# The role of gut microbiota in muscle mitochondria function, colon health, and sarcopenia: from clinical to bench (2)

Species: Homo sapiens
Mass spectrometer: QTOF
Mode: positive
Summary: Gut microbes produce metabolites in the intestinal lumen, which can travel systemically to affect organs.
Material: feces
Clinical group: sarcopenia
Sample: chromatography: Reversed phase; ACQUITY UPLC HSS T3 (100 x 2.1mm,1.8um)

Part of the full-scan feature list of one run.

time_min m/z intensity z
6.36 453.336 5.2e3 1
6.37 318.301 4.4e4 1
6.43 362.326 4.9e3 1
6.48 418.212 3.6e3 1
6.50 591.317 9.7e3 1
6.50 470.373 2.4e3 1
6.58 420.228 2.7e4 1
6.58 422.241 1.9e3 1
6.63 423.321 6.7e3 1
6.63 445.303 4.5e3 1
6.64 228.196 8.2e3 1
6.64 250.177 4.5e3 1
6.77 511.339 4.7e3 1
6.77 435.325 2.0e3 1
6.87 292.235 3.8e4 1
6.87 185.115 2.8e3 1
6.92 655.275 2.9e3 1
6.96 439.357 1.7e4 1
6.96 341.283 2.0e3 1
6.99 261.139 1.9e3 1
7.09 593.332 6.6e3 1
7.14 595.349 9.2e4 1
7.14 597.364 3.8e4 1
7.14 619.346 1.3e4 1
7.14 407.326 2.1e3 1
7.22 413.266 8.4e3 1
7.22 803.541 2.6e3 1
7.23 391.284 6.4e3 1
7.23 302.306 4.0e4 1
7.25 380.316 2.3e3 1
7.28 443.288 1.0e4 1
7.28 346.332 8.0e3 1
7.28 421.305 4.0e3 1
7.28 403.295 2.7e3 1
7.31 369.348 1.9e3 1
7.34 415.211 6.8e3 1
7.36 519.414 3.7e3 1
7.36 541.396 3.2e3 1
7.40 443.288 1.0e4 1
7.40 403.295 6.6e3 1
7.40 421.305 5.6e3 1
7.45 357.279 1.0e4 1
7.53 625.359 6.8e3 1
7.53 595.348 5.0e3 1
7.53 657.396 2.5e3 1
7.53 649.356 2.3e3 1
7.56 403.295 2.6e3 1
7.58 393.287 1.5e5 1
7.58 376.260 5.3e4 1
7.58 398.242 4.5e4 1
7.58 773.492 1.4e4 1
7.58 414.215 2.7e3 1
7.65 803.544 3.1e5 1
7.65 391.285 1.4e5 1
7.65 798.587 3.8e4 1
7.65 373.274 2.2e4 1
7.65 819.516 2.2e4 1
7.65 429.240 1.1e4 1
7.65 355.263 7.8e3 1
7.65 408.310 2.5e3 1
7.66 413.267 3.3e4 1
7.68 888.519 1.4e4 1
7.70 827.468 2.0e3 1
7.72 415.212 1.1e5 1
7.72 432.239 6.1e4 1
7.72 437.194 2.5e4 1
7.72 453.167 7.4e3 1
7.72 119.085 5.5e3 1
7.72 281.138 2.5e3 -
7.72 135.081 1.8e3 -
7.73 87.044 2.2e3 -
7.75 547.327 1.4e4 1
7.78 427.224 2.0e3 1
7.79 799.511 3.2e4 1
7.79 406.295 1.2e4 1
7.79 411.250 5.7e3 1
7.79 389.268 4.3e3 1
7.79 371.257 2.7e3 1
7.85 495.344 2.3e3 1
7.89 304.300 1.5e4 1
7.90 98.975 7.4e3 -
7.95 415.211 1.0e4 1
7.95 437.193 3.5e3 1
8.04 440.277 3.2e3 1
8.09 415.211 4.5e3 1
8.09 227.126 3.9e3 1
8.10 437.193 1.8e3 1
8.15 440.277 5.2e3 1
8.16 341.353 1.7e3 1
8.21 330.337 1.1e4 1
8.22 185.115 2.3e3 -
8.23 374.363 4.4e3 1
8.27 892.549 2.8e3 1
8.27 865.530 2.7e3 1
8.27 500.259 2.0e3 -
8.29 807.576 2.6e5 1
8.29 785.594 2.6e5 1
8.29 357.279 3.5e4 1
8.29 431.256 1.1e4 1
8.29 823.545 9.0e3 1
